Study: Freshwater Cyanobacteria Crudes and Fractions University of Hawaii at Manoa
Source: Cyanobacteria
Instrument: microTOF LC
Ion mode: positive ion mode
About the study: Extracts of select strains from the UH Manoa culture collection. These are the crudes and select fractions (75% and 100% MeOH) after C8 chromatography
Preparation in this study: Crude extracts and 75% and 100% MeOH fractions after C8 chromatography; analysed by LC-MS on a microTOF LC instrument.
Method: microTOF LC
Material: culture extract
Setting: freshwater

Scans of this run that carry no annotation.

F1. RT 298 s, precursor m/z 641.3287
mz,intensity
223.207,1
282.197,1
291.188,2
329.161,2
336.151,1
373.141,10
374.117,2
378.259,1
439.252,1
479.256,2
509.265,12
510.271,3
527.281,4
543.238,1
561.570,1
634.345,1
639.324,3
641.336,100

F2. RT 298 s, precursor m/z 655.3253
mz,intensity
205.192,1
243.081,1
261.175,1
263.119,1
272.122,1
303.071,1
325.227,1
327.198,1
343.171,2
387.125,11
428.166,1
493.270,2
509.268,13
510.271,3
543.239,1
651.908,1
653.312,2
655.326,100

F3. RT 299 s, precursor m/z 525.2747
mz,intensity
181.152,6
234.218,6
251.235,31
279.230,35
280.232,8
311.065,6
314.150,5
325.160,5
353.264,100
354.269,38
363.217,6
365.222,10
407.235,7
421.220,14
422.220,7
489.258,7
490.172,7
523.318,8

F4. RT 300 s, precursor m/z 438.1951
mz,intensity
223.066,37
228.054,25
241.058,22
245.066,25
250.054,23
272.122,44
273.117,29
288.135,36
293.140,24
304.096,100
311.087,22
325.163,27
339.135,23
341.131,22
343.164,25
354.092,22
421.256,22
436.285,42

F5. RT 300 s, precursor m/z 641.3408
mz,intensity
223.206,1
291.187,2
307.160,2
329.166,1
343.184,1
365.144,1
369.199,1
371.194,2
373.143,19
374.148,5
380.096,1
463.294,1
479.300,1
509.266,10
510.264,2
511.266,2
639.341,2
641.345,100

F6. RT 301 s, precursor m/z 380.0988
mz,intensity
236.064,7
250.044,3
269.028,4
270.039,3
278.179,4
288.134,3
294.139,3
316.129,21
317.128,4
321.064,3
339.072,3
340.134,3
341.129,5
344.118,4
352.094,5
377.196,3
378.277,4
380.097,100

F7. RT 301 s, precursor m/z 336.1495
mz,intensity
173.093,5
178.153,5
215.057,5
223.199,9
229.090,8
238.123,7
263.119,7
272.123,10
282.193,5
289.146,6
294.923,5
307.150,20
311.210,100
312.200,5
318.204,6
325.166,27
326.171,6
334.239,7

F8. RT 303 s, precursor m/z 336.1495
mz,intensity
201.046,6
227.028,9
233.069,10
240.115,7
256.128,7
263.112,21
264.119,6
272.124,64
274.117,7
276.910,11
289.151,8
293.046,13
307.154,19
309.154,9
311.208,100
325.163,36
326.166,14
331.195,6

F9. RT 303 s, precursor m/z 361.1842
mz,intensity
174.084,6
252.134,9
276.147,10
280.168,10
289.131,13
298.096,7
301.022,7
305.111,7
307.058,7
307.885,9
316.137,7
325.115,7
333.173,9
335.170,7
338.087,8
342.166,9
358.680,7
361.185,100

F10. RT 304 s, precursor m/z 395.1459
mz,intensity
198.091,5
212.100,5
213.943,5
224.093,5
239.039,6
265.143,5
277.012,5
283.265,5
286.136,6
291.148,5
307.136,6
309.173,5
356.064,5
369.040,5
376.146,5
384.668,6
392.674,6
395.146,100

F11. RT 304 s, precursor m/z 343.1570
mz,intensity
199.011,10
217.025,12
223.193,40
235.042,8
238.086,8
262.118,9
263.113,8
271.124,24
272.114,38
273.047,10
289.133,29
305.139,8
307.140,48
308.145,13
325.150,100
326.149,8
341.136,8
343.159,48

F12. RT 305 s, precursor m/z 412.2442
mz,intensity
168.024,5
181.007,8
245.098,5
273.099,6
278.185,7
283.139,6
286.129,5
295.077,5
303.147,5
307.133,5
321.028,5
335.161,6
351.111,6
353.180,7
356.090,5
382.217,6
394.220,6
410.211,100
